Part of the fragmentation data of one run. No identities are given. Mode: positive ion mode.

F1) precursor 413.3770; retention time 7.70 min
105.070 / 19, 107.086 / 17, 109.101 / 30, 111.117 / 14, 119.085 / 15, 121.101 / 14, 123.117 / 20, 131.085 / 11
133.101 / 23, 135.117 / 20, 145.101 / 30, 147.116 / 32, 149.132 / 19, 159.117 / 86, 161.132 / 43, 173.132 / 41
175.148 / 17, 177.127 / 18, 187.148 / 19, 199.148 / 27, 201.163 / 17, 213.164 / 25, 215.179 / 11, 227.179 / 13
241.195 / 17, 255.210 / 25, 395.368 / 100, 413.374 / 27

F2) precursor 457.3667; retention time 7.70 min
107.086 / 41, 109.101 / 100, 119.086 / 34, 121.101 / 51, 123.117 / 56, 133.101 / 29, 135.117 / 37, 137.133 / 30
147.117 / 38, 149.132 / 24, 161.132 / 37, 163.148 / 23, 173.132 / 26, 175.148 / 28, 177.163 / 28, 189.163 / 27
191.180 / 31, 203.179 / 22, 205.194 / 29, 217.195 / 30, 219.138 / 33, 311.274 / 27, 397.345 / 41, 405.353 / 34
421.347 / 24, 423.362 / 42, 439.355 / 55, 457.363 / 53

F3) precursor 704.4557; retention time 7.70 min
179.033 / 5, 207.028 / 4, 223.023 / 4, 225.039 / 22, 251.018 / 9, 269.029 / 9, 297.023 / 100, 315.034 / 24

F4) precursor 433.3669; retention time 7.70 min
107.086 / 36, 109.101 / 54, 111.117 / 32, 119.086 / 22, 121.101 / 23, 123.117 / 34, 133.101 / 18, 135.116 / 23
137.133 / 21, 147.116 / 38, 149.132 / 20, 151.075 / 100, 153.091 / 21, 159.116 / 25, 161.132 / 19, 167.106 / 21
177.090 / 30, 179.106 / 34, 189.128 / 25, 191.106 / 36, 205.122 / 36, 207.138 / 50, 219.137 / 18, 221.154 / 46
233.153 / 25, 261.185 / 53, 275.200 / 46, 415.355 / 66

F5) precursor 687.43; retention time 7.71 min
179.033 / 9, 207.028 / 8, 223.024 / 7, 225.039 / 38, 251.018 / 13, 269.029 / 12, 297.023 / 100, 315.034 / 18

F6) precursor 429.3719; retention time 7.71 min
107.086 / 11, 109.101 / 19, 111.117 / 13, 123.117 / 13, 133.101 / 11, 135.117 / 11, 145.101 / 13, 147.117 / 12
149.132 / 10, 157.101 / 36, 159.117 / 29, 161.132 / 13, 171.117 / 15, 173.132 / 11, 175.111 / 24, 185.132 / 12
197.132 / 17, 199.148 / 16, 211.148 / 19, 213.164 / 12, 225.164 / 14, 229.158 / 16, 239.178 / 14, 253.195 / 25
271.205 / 12, 393.351 / 100, 411.361 / 100, 429.372 / 65

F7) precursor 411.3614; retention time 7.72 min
105.070 / 10, 107.086 / 11, 109.101 / 18, 111.117 / 10, 121.101 / 11, 123.117 / 11, 133.101 / 11, 135.117 / 13
145.101 / 13, 147.117 / 14, 157.101 / 36, 159.117 / 24, 161.132 / 10, 171.116 / 12, 173.132 / 11, 175.112 / 14
185.132 / 12, 197.132 / 15, 199.148 / 17, 211.148 / 21, 213.164 / 11, 225.163 / 14, 229.158 / 9, 239.179 / 14
252.187 / 11, 253.195 / 18, 393.351 / 100, 411.363 / 100

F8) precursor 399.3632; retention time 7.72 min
105.070 / 34, 107.086 / 41, 109.101 / 94, 111.117 / 28, 119.086 / 22, 121.101 / 35, 123.117 / 44, 125.096 / 41
133.101 / 32, 135.117 / 44, 137.133 / 28, 145.101 / 28, 147.117 / 49, 149.132 / 36, 159.117 / 80, 161.132 / 36
173.132 / 28, 184.073 / 41, 185.132 / 18, 199.148 / 27, 201.163 / 21, 213.163 / 37, 215.178 / 17, 227.179 / 22
241.195 / 19, 264.268 / 21, 381.352 / 100, 399.361 / 35

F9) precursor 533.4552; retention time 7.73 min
105.070 / 21, 107.086 / 24, 109.101 / 61, 111.081 / 25, 121.101 / 26, 123.117 / 39, 133.101 / 25, 135.117 / 11
137.132 / 7, 147.117 / 24, 149.096 / 8, 149.132 / 24, 151.111 / 100, 159.116 / 6, 161.132 / 24, 163.111 / 50
165.127 / 11, 171.117 / 7, 177.054 / 9, 179.143 / 19, 185.131 / 8, 189.127 / 6, 221.153 / 10, 249.109 / 20
277.216 / 84, 295.227 / 19, 413.367 / 8, 447.347 / 9

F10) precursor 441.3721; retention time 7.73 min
107.086 / 51, 109.101 / 88, 111.117 / 38, 119.086 / 31, 121.101 / 78, 123.117 / 67, 125.060 / 61, 133.101 / 39
135.117 / 66, 137.132 / 44, 143.070 / 29, 147.117 / 25, 149.132 / 44, 161.132 / 35, 163.148 / 31, 175.148 / 44
177.164 / 30, 189.164 / 32, 191.179 / 29, 201.164 / 30, 203.179 / 31, 231.211 / 46, 245.226 / 31, 269.225 / 25
271.241 / 27, 405.352 / 67, 423.362 / 76, 441.378 / 100

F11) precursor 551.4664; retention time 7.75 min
105.070 / 21, 107.086 / 28, 109.101 / 66, 111.081 / 33, 113.096 / 14, 119.085 / 22, 121.101 / 31, 123.117 / 31
125.096 / 38, 133.102 / 21, 135.116 / 26, 137.132 / 12, 139.111 / 11, 147.117 / 26, 149.132 / 23, 151.111 / 23
161.132 / 26, 165.127 / 33, 173.117 / 17, 177.127 / 22, 179.143 / 17, 189.113 / 19, 231.210 / 11, 249.221 / 14
259.205 / 14, 277.216 / 100, 295.226 / 34, 447.346 / 13

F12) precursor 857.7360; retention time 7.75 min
184.073 / 18, 393.351 / 5, 411.361 / 11, 429.372 / 100

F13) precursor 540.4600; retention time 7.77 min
108.081 / 3, 110.097 / 10, 111.081 / 6, 120.081 / 10, 121.065 / 10, 126.091 / 23, 138.091 / 100, 139.075 / 20
156.102 / 78, 174.112 / 28, 504.440 / 7, 522.451 / 54, 540.463 / 32

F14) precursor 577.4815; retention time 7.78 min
105.070 / 29, 107.086 / 58, 109.101 / 85, 111.081 / 40, 111.117 / 25, 113.096 / 21, 119.086 / 33, 121.101 / 70
123.117 / 36, 125.096 / 50, 133.101 / 43, 135.117 / 74, 147.117 / 43, 149.132 / 47, 151.112 / 25, 153.127 / 30
161.133 / 34, 163.148 / 21, 165.127 / 43, 175.148 / 24, 183.138 / 34, 189.112 / 25, 249.221 / 21, 259.205 / 22
277.215 / 100, 279.232 / 21, 295.227 / 38, 447.346 / 24

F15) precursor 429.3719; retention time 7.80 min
107.086 / 3, 109.101 / 5, 121.101 / 3, 123.117 / 3, 133.101 / 3, 135.117 / 4, 145.101 / 4, 147.117 / 4
149.132 / 3, 157.101 / 3, 159.116 / 6, 161.132 / 3, 163.112 / 3, 163.148 / 4, 173.132 / 4, 175.112 / 10
177.127 / 3, 185.132 / 3, 187.148 / 3, 199.148 / 3, 201.163 / 3, 211.148 / 3, 229.158 / 3, 253.195 / 4
271.205 / 3, 393.351 / 15, 411.362 / 26, 429.372 / 100

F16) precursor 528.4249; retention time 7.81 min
101.060 / 15, 107.086 / 4, 109.101 / 5, 119.086 / 5, 121.101 / 6, 129.055 / 11, 139.075 / 3, 145.101 / 4
149.096 / 18, 163.111 / 16, 167.106 / 53, 173.096 / 4, 181.122 / 6, 191.106 / 34, 197.117 / 3, 209.117 / 100
227.128 / 7, 493.387 / 6

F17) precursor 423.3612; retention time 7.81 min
107.086 / 5, 109.101 / 7, 119.086 / 4, 121.101 / 5, 123.117 / 6, 133.101 / 3, 135.080 / 2, 135.117 / 5
147.116 / 4, 149.132 / 7, 161.133 / 3, 163.147 / 3, 175.148 / 3, 180.989 / 4, 189.164 / 11, 191.179 / 3
201.164 / 3, 215.179 / 3, 217.158 / 3, 219.174 / 8, 241.195 / 4, 259.205 / 2, 267.209 / 3, 269.225 / 3
273.221 / 3, 285.222 / 4, 405.351 / 12, 423.362 / 100

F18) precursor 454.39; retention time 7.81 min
154.122 / 6, 155.106 / 10, 180.138 / 3, 196.133 / 14, 264.268 / 4, 406.367 / 15, 418.367 / 11, 436.378 / 100

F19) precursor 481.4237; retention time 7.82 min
105.070 / 26, 107.086 / 29, 109.101 / 100, 111.081 / 19, 111.117 / 43, 119.085 / 36, 121.101 / 37, 123.080 / 9
123.117 / 57, 125.096 / 25, 133.101 / 63, 135.117 / 34, 137.096 / 23, 137.132 / 18, 139.112 / 9, 147.117 / 59
149.132 / 30, 151.112 / 23, 161.132 / 36, 163.148 / 25, 165.127 / 10, 175.148 / 21, 179.142 / 18, 183.173 / 10
245.226 / 24, 447.344 / 10, 463.354 / 18, 463.416 / 20

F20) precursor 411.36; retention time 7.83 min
105.070 / 8, 107.086 / 15, 109.101 / 29, 113.096 / 6, 119.086 / 10, 121.101 / 18, 123.117 / 19, 133.101 / 16
135.117 / 19, 137.132 / 17, 145.101 / 8, 147.117 / 17, 149.132 / 15, 157.101 / 10, 159.116 / 12, 161.132 / 12
163.147 / 12, 173.132 / 7, 175.148 / 10, 177.164 / 9, 187.147 / 7, 189.163 / 11, 191.179 / 38, 201.164 / 7
203.179 / 18, 217.195 / 6, 393.353 / 20, 411.365 / 100

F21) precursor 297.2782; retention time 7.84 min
107.086 / 53, 109.101 / 67, 111.081 / 25, 111.117 / 39, 115.075 / 5, 121.101 / 100, 123.117 / 27, 125.096 / 21
125.133 / 6, 135.117 / 94, 137.132 / 13, 139.112 / 16, 147.117 / 5, 149.132 / 73, 151.148 / 13, 153.127 / 18
163.148 / 33, 165.164 / 12, 167.143 / 7, 177.163 / 24, 181.159 / 5, 183.137 / 5, 191.179 / 15, 209.191 / 4
247.241 / 65, 256.263 / 4, 265.252 / 28, 279.231 / 6

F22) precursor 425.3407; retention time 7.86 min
107.086 / 6, 109.101 / 12, 111.117 / 4, 121.065 / 13, 121.101 / 6, 123.117 / 6, 133.101 / 3, 135.117 / 5
137.132 / 4, 147.080 / 4, 147.117 / 3, 149.132 / 4, 159.080 / 8, 163.148 / 4, 171.080 / 24, 173.096 / 7
177.164 / 3, 189.163 / 4, 191.179 / 3, 197.096 / 3, 199.111 / 4, 213.127 / 4, 225.127 / 4, 239.142 / 3
253.158 / 3, 267.174 / 8, 407.326 / 7, 425.340 / 100

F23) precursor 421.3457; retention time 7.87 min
107.086 / 4, 109.101 / 7, 119.086 / 5, 121.101 / 10, 123.117 / 3, 133.101 / 4, 135.117 / 5, 147.117 / 4
155.010 / 4, 159.116 / 7, 173.132 / 26, 175.148 / 14, 189.163 / 3, 191.179 / 9, 199.147 / 7, 203.179 / 3
217.158 / 100, 217.194 / 5, 231.175 / 4, 243.174 / 3, 403.334 / 4, 421.346 / 7

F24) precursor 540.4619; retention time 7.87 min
108.081 / 3, 110.097 / 10, 111.081 / 6, 120.081 / 9, 121.065 / 11, 126.091 / 24, 138.091 / 100, 139.075 / 17
156.102 / 76, 174.112 / 26, 504.438 / 6, 522.451 / 48, 540.463 / 32

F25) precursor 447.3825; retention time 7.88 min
107.086 / 14, 109.101 / 19, 119.086 / 13, 121.101 / 12, 123.117 / 11, 131.085 / 10, 133.101 / 15, 135.117 / 13
145.101 / 22, 147.117 / 22, 149.132 / 14, 157.101 / 32, 159.117 / 40, 161.133 / 11, 171.116 / 13, 173.132 / 19
175.112 / 15, 185.132 / 13, 187.147 / 9, 189.127 / 11, 199.148 / 9, 201.164 / 11, 211.148 / 10, 239.180 / 13
253.195 / 16, 295.241 / 10, 393.351 / 100, 411.362 / 31

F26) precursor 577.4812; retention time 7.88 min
105.070 / 31, 107.086 / 70, 109.101 / 100, 111.081 / 26, 111.117 / 24, 119.086 / 53, 121.101 / 87, 123.117 / 55
125.096 / 49, 133.101 / 73, 135.117 / 77, 137.096 / 27, 137.132 / 22, 147.117 / 42, 149.133 / 61, 151.112 / 47
159.117 / 33, 161.132 / 49, 163.148 / 25, 175.148 / 29, 177.128 / 40, 265.252 / 23, 277.216 / 48, 279.232 / 23
391.356 / 24, 447.345 / 25, 541.461 / 29, 559.471 / 31

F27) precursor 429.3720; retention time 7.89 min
105.070 / 13, 107.086 / 13, 109.101 / 25, 111.117 / 13, 121.101 / 15, 123.117 / 15, 133.101 / 16, 135.117 / 18
137.132 / 11, 145.101 / 16, 147.117 / 24, 149.132 / 15, 157.101 / 24, 159.117 / 23, 161.132 / 14, 173.132 / 15
175.112 / 19, 185.132 / 11, 199.148 / 13, 211.148 / 11, 229.158 / 13, 239.178 / 12, 253.195 / 17, 271.205 / 12
383.367 / 15, 393.350 / 55, 411.361 / 62, 429.372 / 100

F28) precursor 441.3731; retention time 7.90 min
107.086 / 33, 109.101 / 57, 111.117 / 17, 119.086 / 23, 121.101 / 40, 123.117 / 30, 133.101 / 28, 135.117 / 30
137.132 / 22, 147.117 / 22, 149.132 / 26, 161.133 / 29, 163.111 / 18, 163.148 / 20, 175.148 / 17, 177.163 / 23
189.164 / 24, 191.179 / 31, 203.179 / 80, 205.158 / 41, 205.195 / 25, 217.195 / 46, 221.190 / 48, 231.210 / 28
245.226 / 30, 271.241 / 15, 423.361 / 100, 441.377 / 22

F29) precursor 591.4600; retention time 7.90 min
195.099 / 42, 221.116 / 3, 235.131 / 4, 317.209 / 3, 335.219 / 77, 411.361 / 6, 591.460 / 100

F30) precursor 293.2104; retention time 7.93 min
105.070 / 8, 107.086 / 9, 109.101 / 11, 119.086 / 11, 121.065 / 6, 121.101 / 9, 123.080 / 11, 125.096 / 10
131.086 / 9, 133.101 / 11, 135.081 / 7, 135.116 / 10, 137.096 / 9, 145.101 / 17, 147.080 / 8, 147.117 / 10
149.096 / 25, 151.111 / 100, 159.117 / 11, 161.096 / 6, 163.112 / 45, 165.127 / 12, 177.127 / 17, 187.111 / 8
205.122 / 9, 223.132 / 45, 275.200 / 25, 293.210 / 48

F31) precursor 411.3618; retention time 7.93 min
107.086 / 6, 109.101 / 12, 121.101 / 7, 123.117 / 7, 127.075 / 13, 133.101 / 10, 135.117 / 8, 145.101 / 9
147.117 / 6, 149.132 / 6, 157.101 / 16, 159.117 / 17, 161.132 / 5, 171.116 / 8, 173.132 / 5, 175.111 / 8
177.127 / 7, 185.132 / 6, 197.132 / 7, 199.148 / 6, 211.148 / 9, 213.163 / 5, 221.226 / 5, 229.158 / 6
239.179 / 5, 253.195 / 10, 393.351 / 40, 411.361 / 100

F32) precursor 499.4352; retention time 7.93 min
105.070 / 26, 107.086 / 28, 109.101 / 95, 111.081 / 19, 111.117 / 60, 119.086 / 49, 121.101 / 38, 123.117 / 57
125.132 / 17, 133.101 / 70, 135.117 / 44, 137.096 / 38, 137.132 / 42, 147.117 / 53, 149.132 / 35, 151.112 / 41
155.106 / 22, 155.143 / 63, 161.132 / 51, 163.148 / 39, 165.127 / 33, 173.117 / 19, 175.148 / 43, 179.143 / 28
189.164 / 24, 193.158 / 22, 245.226 / 100, 263.236 / 51

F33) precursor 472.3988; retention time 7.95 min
109.101 / 13, 111.117 / 7, 113.060 / 5, 115.075 / 10, 123.117 / 8, 125.060 / 100, 125.133 / 4, 137.132 / 4
143.070 / 59, 295.299 / 4, 447.346 / 3

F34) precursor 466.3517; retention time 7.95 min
105.034 / 14, 149.060 / 92, 163.075 / 7, 269.247 / 6, 283.263 / 100

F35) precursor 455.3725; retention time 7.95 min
109.101 / 21, 111.117 / 8, 113.060 / 6, 115.076 / 12, 123.117 / 15, 125.060 / 100, 137.133 / 4, 143.070 / 47
396.370 / 11, 447.349 / 5

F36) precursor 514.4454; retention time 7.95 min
107.086 / 4, 109.102 / 8, 121.101 / 10, 123.117 / 9, 135.117 / 9, 137.132 / 4, 139.112 / 3, 141.127 / 16
149.132 / 4, 151.148 / 3, 153.127 / 15, 169.158 / 10, 183.138 / 100, 233.226 / 9, 243.210 / 7, 251.237 / 32
261.221 / 16, 279.231 / 52

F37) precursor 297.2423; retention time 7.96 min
107.086 / 18, 109.101 / 29, 113.058 / 3, 119.086 / 3, 121.101 / 25, 123.117 / 14, 131.085 / 4, 133.101 / 3
135.081 / 3, 135.117 / 24, 137.132 / 5, 141.127 / 11, 147.116 / 9, 149.132 / 12, 153.127 / 36, 159.117 / 9
161.132 / 5, 167.143 / 3, 169.158 / 30, 177.127 / 3, 181.159 / 4, 183.138 / 100, 233.227 / 11, 243.211 / 14
251.236 / 23, 256.263 / 8, 261.220 / 12, 279.231 / 20

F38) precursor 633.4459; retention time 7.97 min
211.094 / 54, 445.343 / 19, 633.447 / 100

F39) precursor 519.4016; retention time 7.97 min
235.130 / 28, 281.295 / 2, 319.224 / 72, 356.392 / 2, 519.401 / 100

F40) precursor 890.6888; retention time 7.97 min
109.101 / 3, 133.086 / 11, 145.086 / 4, 245.226 / 3, 307.262 / 100

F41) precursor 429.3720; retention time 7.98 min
107.086 / 29, 109.101 / 37, 111.117 / 26, 119.085 / 24, 121.101 / 27, 123.080 / 22, 123.117 / 27, 133.101 / 25
135.117 / 26, 145.101 / 28, 147.116 / 31, 149.132 / 24, 157.101 / 33, 159.117 / 37, 171.116 / 23, 173.132 / 22
175.111 / 52, 185.132 / 24, 199.148 / 23, 213.163 / 21, 217.159 / 21, 229.158 / 30, 253.194 / 28, 271.205 / 28
357.314 / 26, 393.351 / 55, 411.361 / 100, 429.371 / 37

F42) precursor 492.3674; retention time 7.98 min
105.034 / 11, 149.060 / 100, 309.278 / 83

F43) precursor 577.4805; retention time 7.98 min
105.070 / 36, 107.086 / 79, 109.101 / 100, 111.081 / 19, 117.070 / 17, 119.086 / 50, 121.101 / 92, 123.117 / 58
125.096 / 81, 131.085 / 21, 133.101 / 84, 135.117 / 78, 137.096 / 39, 139.112 / 38, 145.101 / 17, 147.117 / 52
149.096 / 34, 149.132 / 80, 151.112 / 38, 159.117 / 41, 161.133 / 47, 163.111 / 19, 173.131 / 17, 177.127 / 38
265.253 / 19, 277.216 / 99, 541.456 / 21, 559.472 / 38

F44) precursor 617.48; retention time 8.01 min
109.101 / 2, 123.117 / 2, 195.099 / 6, 317.209 / 2, 319.224 / 14, 321.240 / 3, 333.167 / 42, 335.218 / 18
337.235 / 5, 393.348 / 3, 422.259 / 1, 575.232 / 1, 578.070 / 1, 599.458 / 2, 606.640 / 1, 617.477 / 100

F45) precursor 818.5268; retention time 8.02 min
219.028 / 5, 237.039 / 6, 263.018 / 4, 265.034 / 11, 281.029 / 5, 291.013 / 3, 309.023 / 25, 337.018 / 4
355.029 / 100

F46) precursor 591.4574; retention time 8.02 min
195.099 / 12, 221.115 / 6, 235.131 / 5, 307.189 / 2, 335.218 / 43, 411.365 / 4, 591.460 / 100

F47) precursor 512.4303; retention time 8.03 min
101.060 / 54, 105.070 / 16, 107.086 / 5, 113.060 / 48, 119.086 / 10, 125.060 / 6, 129.055 / 24, 131.085 / 4
133.101 / 67, 142.077 / 3, 147.117 / 30, 149.096 / 3, 151.111 / 19, 157.101 / 22, 165.127 / 19, 175.111 / 90
193.122 / 100, 211.132 / 47, 447.345 / 5

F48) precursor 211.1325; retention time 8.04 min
101.060 / 58, 105.034 / 4, 105.070 / 32, 107.086 / 7, 109.065 / 4, 111.081 / 5, 113.060 / 95, 119.085 / 21
121.101 / 4, 125.060 / 11, 129.055 / 14, 131.070 / 4, 131.086 / 5, 133.101 / 100, 135.081 / 4, 137.096 / 5
142.078 / 6, 147.117 / 35, 149.060 / 6, 149.096 / 6, 151.111 / 13, 157.101 / 35, 165.127 / 15, 175.111 / 68
193.122 / 42, 211.132 / 10

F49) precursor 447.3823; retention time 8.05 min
109.101 / 19, 111.117 / 9, 121.101 / 8, 123.117 / 7, 133.101 / 20, 137.132 / 7, 145.101 / 9, 147.116 / 18
149.132 / 7, 157.101 / 27, 159.117 / 22, 163.148 / 6, 171.117 / 11, 173.132 / 19, 175.111 / 11, 177.128 / 6
189.127 / 18, 199.147 / 10, 213.164 / 7, 239.180 / 8, 253.196 / 21, 271.203 / 10, 273.257 / 7, 353.322 / 8
393.351 / 100, 411.360 / 81, 429.372 / 50, 447.381 / 34

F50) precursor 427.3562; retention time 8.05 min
105.070 / 24, 107.086 / 37, 109.101 / 75, 111.117 / 46, 121.065 / 72, 121.101 / 56, 123.117 / 54, 133.101 / 39
135.117 / 53, 137.133 / 29, 147.080 / 37, 147.117 / 29, 149.132 / 42, 159.080 / 30, 159.117 / 31, 161.096 / 30
163.148 / 34, 173.096 / 87, 173.132 / 23, 175.112 / 33, 187.112 / 33, 201.127 / 22, 215.142 / 25, 227.143 / 23
269.190 / 40, 275.272 / 23, 409.345 / 100, 427.356 / 95

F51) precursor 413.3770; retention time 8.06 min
105.070 / 21, 107.086 / 28, 109.065 / 18, 109.102 / 34, 111.117 / 25, 121.101 / 33, 123.117 / 21, 133.101 / 35
135.117 / 23, 145.101 / 29, 147.117 / 36, 149.132 / 25, 159.117 / 85, 161.132 / 41, 163.148 / 21, 173.132 / 38
175.148 / 17, 177.127 / 20, 187.148 / 21, 199.149 / 24, 201.164 / 27, 213.164 / 34, 241.193 / 24, 255.210 / 29
301.140 / 26, 371.330 / 58, 395.367 / 100, 413.378 / 71

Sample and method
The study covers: Homo sapiens, Felis catus
Instrument: qExactive
Preparation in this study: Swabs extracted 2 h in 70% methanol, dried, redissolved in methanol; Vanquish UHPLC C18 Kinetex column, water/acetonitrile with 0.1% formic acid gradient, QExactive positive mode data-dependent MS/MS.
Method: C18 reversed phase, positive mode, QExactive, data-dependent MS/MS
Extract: 70% methanol swab extract
Dataset: Fermentation Festival Samples GNPS
